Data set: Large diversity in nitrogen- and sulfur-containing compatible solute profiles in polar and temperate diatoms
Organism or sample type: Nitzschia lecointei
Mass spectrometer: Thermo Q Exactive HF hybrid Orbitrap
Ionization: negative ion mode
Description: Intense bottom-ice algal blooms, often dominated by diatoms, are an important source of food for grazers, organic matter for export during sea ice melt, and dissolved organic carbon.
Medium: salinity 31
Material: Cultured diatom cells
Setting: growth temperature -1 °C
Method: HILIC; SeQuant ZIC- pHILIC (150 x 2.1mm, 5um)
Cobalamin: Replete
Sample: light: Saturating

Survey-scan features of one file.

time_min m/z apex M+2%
9.55 389.556 6.3e4 -
9.56 168.012 2.8e5 -
9.56 168.009 2.8e5 -
9.56 180.066 2.0e5 -
9.56 209.934 2.0e5 -
9.56 175.062 2.0e5 -
9.56 90.009 1.6e5 -
9.56 213.973 1.5e5 -
9.56 173.082 1.4e5 -
9.56 154.947 1.3e5 -
9.56 189.994 1.1e5 -
9.56 126.903 1.0e5 -
9.56 213.089 9.3e4 -
9.56 119.024 8.6e4 -
9.56 287.912 7.9e4 -
9.56 195.008 7.2e4 -
9.56 211.931 6.6e4 -
9.56 156.041 5.9e4 -
9.56 81.952 5.2e4 -
9.58 155.017 5.7e5 -
9.58 286.912 4.9e5 -
9.58 232.925 3.9e5 -
9.58 443.823 8.4e4 -
9.59 107.043 4.3e5 -
9.59 211.976 3.6e5 -
9.59 288.909 2.7e5 -
9.59 224.972 2.4e5 -
9.59 330.919 2.0e5 -
9.59 116.024 2.0e5 -
9.59 67.018 2.0e5 -
9.59 155.014 1.7e5 -
9.59 312.909 1.6e5 -
9.59 69.008 1.4e5 -
9.59 61.027 1.3e5 -
9.59 216.089 1.1e5 -
9.59 121.040 1.1e5 -
9.59 123.019 1.1e5 -
9.59 242.104 1.1e5 -
9.59 154.053 1.0e5 -
9.59 200.094 1.0e5 -
